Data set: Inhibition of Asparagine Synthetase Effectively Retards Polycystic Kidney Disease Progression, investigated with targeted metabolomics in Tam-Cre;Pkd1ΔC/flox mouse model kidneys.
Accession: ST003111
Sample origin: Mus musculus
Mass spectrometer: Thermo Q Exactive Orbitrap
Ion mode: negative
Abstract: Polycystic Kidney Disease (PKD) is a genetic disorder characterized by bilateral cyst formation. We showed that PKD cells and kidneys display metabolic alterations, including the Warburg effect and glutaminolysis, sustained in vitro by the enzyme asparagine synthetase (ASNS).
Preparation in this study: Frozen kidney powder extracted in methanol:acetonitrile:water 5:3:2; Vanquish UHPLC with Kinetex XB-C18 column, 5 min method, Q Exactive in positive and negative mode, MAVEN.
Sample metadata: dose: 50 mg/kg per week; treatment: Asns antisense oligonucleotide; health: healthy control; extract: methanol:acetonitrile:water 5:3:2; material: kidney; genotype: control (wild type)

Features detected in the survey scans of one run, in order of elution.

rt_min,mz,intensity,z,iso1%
0.54,377.033,6.2e4,-,-
0.55,247.937,6.2e5,-,-
0.55,161.045,5.5e5,-,-
0.55,112.937,4.9e5,-,-
0.55,426.507,4.2e5,2,42
0.55,152.986,4.1e5,-,-
0.55,279.937,2.8e5,-,-
0.55,203.947,2.8e5,-,-
0.55,360.965,2.7e5,-,-
0.55,250.932,1.7e5,-,-
0.55,333.028,1.5e5,-,-
0.55,158.960,1.5e5,-,-
0.55,158.939,1.5e5,-,-
0.55,405.994,1.3e5,-,-
0.55,338.989,1.2e5,-,-
0.55,345.904,1.1e5,-,-
0.55,160.939,1.1e5,-,-
0.55,275.940,9.3e4,-,-
0.55,382.956,9.2e4,-,-
0.55,247.441,9.2e4,-,-
0.55,359.545,8.4e4,-,-
0.55,561.908,8.3e4,-,-
0.55,633.127,8.3e4,-,-
0.55,242.891,8.0e4,-,-
0.55,348.001,7.4e4,-,-
0.55,554.123,7.1e4,-,-
0.55,249.935,6.6e4,-,-
0.55,554.907,6.5e4,-,-
0.55,556.902,6.4e4,-,-
0.55,154.999,6.4e4,-,-
0.55,197.976,6.4e4,-,-
0.55,420.956,6.3e4,-,-
0.55,130.965,6.3e4,-,-
0.55,477.141,6.2e4,-,-
0.55,438.966,6.4e5,-,-
0.55,402.995,5.5e5,1,15
0.55,392.961,4.4e5,-,-
0.55,293.943,4.1e5,-,-
0.55,629.135,3.5e5,1,23
0.55,742.068,3.4e5,1,32
